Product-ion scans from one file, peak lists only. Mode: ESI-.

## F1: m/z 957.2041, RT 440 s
strong (>30%): 957.2039
medium (5-30%): 202.0788 751.1485 771.1544 791.1613
weak (<5%): 731.1429 937.1996

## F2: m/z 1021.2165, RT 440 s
strong (>30%): 701.1545 1021.2166
medium (5-30%): 702.1569

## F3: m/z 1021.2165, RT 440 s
strong (>30%): 1021.2158
medium (5-30%): 775.1473 795.1528 815.1612 835.1667 1001.2086
weak (<5%): 202.0788 635.1044 655.1103 675.1162 695.1237 715.1291 735.1351 755.1424 855.1741

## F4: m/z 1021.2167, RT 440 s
strong (>30%): 1021.2163
medium (5-30%): 202.0788 795.1557 815.1594 835.1679 1001.2114
weak (<5%): 775.1478

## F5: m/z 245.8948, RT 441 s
strong (>30%): 241.8989 243.8993 245.8948

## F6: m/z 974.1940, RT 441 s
strong (>30%): 202.0788
medium (5-30%): 80.0016 115.9207 116.9286 120.0316 126.9647 145.9630 146.9659 195.8109 197.8079 203.0821 243.8993 694.4669 695.4701 957.2042
weak (<5%): 89.0244 101.9833 112.9857 112.9993 115.0037 172.9914 216.0818 217.0659 241.8989 245.8948 765.1667 782.1572 974.1942

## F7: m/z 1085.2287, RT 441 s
strong (>30%): 1085.2286

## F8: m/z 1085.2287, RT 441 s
strong (>30%): 1085.2285
medium (5-30%): 839.1603 859.1664 879.1736 899.1788

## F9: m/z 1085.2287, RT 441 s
strong (>30%): 1085.2277
medium (5-30%): 879.1737

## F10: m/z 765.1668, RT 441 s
strong (>30%): 765.1668

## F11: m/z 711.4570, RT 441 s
strong (>30%): 711.4572
medium (5-30%): 202.0788

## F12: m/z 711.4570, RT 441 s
strong (>30%): 711.4574
medium (5-30%): 202.0788

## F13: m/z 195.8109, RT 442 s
strong (>30%): 195.8109

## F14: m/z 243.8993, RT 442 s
strong (>30%): 241.8990 243.8993

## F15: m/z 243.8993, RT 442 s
strong (>30%): 61.9884
medium (5-30%): 197.9064 243.8992

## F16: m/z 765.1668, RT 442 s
strong (>30%): 765.1666
medium (5-30%): 202.0788

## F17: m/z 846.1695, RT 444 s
strong (>30%): 829.1793 846.1694

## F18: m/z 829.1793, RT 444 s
strong (>30%): 829.1793

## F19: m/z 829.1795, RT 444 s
strong (>30%): 829.1796
medium (5-30%): 202.0788

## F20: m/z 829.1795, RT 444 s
strong (>30%): 829.1814 829.5278

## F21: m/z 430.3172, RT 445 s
strong (>30%): 430.3172

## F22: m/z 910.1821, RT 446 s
strong (>30%): 430.3172 910.1821
medium (5-30%): 431.3211

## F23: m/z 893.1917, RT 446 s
strong (>30%): 893.1918

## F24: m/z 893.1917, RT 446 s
strong (>30%): 893.1919
medium (5-30%): 202.0788

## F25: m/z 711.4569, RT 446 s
strong (>30%): 711.4569
medium (5-30%): 202.0788

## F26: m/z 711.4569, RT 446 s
strong (>30%): 711.4568
medium (5-30%): 202.0788

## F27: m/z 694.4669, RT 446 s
strong (>30%): 694.4670

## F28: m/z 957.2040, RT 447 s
strong (>30%): 957.2040

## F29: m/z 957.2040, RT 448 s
strong (>30%): 957.2037

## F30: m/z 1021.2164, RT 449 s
strong (>30%): 1021.2165
medium (5-30%): 202.0788
weak (<5%): 795.1564 1001.2087

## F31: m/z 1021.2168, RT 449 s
strong (>30%): 1021.2163

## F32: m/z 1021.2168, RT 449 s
strong (>30%): 1021.2162
medium (5-30%): 974.6425

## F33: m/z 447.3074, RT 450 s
strong (>30%): 202.0788
medium (5-30%): 100.9337 112.9857 115.0038 115.9208 116.9286 120.0316 126.9647 134.8947 144.9234 145.9631 146.9659 203.0821 430.3172 447.3073
weak (<5%): 80.0016 89.0244 96.9601 101.9833 112.9993 136.8917 161.9136 172.9913 186.9707 196.9761 217.0659 231.0690 431.3206

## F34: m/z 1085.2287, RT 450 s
strong (>30%): 1085.2288

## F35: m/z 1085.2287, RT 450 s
strong (>30%): 1085.2295

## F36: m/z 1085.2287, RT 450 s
strong (>30%): 1085.2275

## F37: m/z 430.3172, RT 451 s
strong (>30%): 71.0138 202.0788 282.2799 354.3009

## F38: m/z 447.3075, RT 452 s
strong (>30%): 447.3075

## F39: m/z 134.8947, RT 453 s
strong (>30%): 134.8949
weak (<5%): 134.8683 135.0425

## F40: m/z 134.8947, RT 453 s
strong (>30%): 134.8950
weak (<5%): 134.8679 135.0426

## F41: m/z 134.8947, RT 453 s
strong (>30%): 134.8948
weak (<5%): 134.8660 135.0425

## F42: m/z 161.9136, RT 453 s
strong (>30%): 115.9209
medium (5-30%): 161.9137

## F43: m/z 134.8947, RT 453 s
strong (>30%): 134.8949
weak (<5%): 99.9258

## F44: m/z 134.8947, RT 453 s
strong (>30%): 134.8950
weak (<5%): 99.9259

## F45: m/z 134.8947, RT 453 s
strong (>30%): 134.8948
weak (<5%): 66.0098 99.9258

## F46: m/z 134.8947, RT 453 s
strong (>30%): 134.8947
medium (5-30%): 132.9002

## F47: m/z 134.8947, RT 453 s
strong (>30%): 134.8949
weak (<5%): 134.8677 135.0427

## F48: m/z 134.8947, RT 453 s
strong (>30%): 134.8949
medium (5-30%): 134.8660
weak (<5%): 135.0425

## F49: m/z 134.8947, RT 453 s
strong (>30%): 134.8947
weak (<5%): 134.8683 135.0422

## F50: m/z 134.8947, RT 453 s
strong (>30%): 134.8949
weak (<5%): 134.8660 135.0425

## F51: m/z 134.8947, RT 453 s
strong (>30%): 134.8949
medium (5-30%): 134.8658
weak (<5%): 135.0425
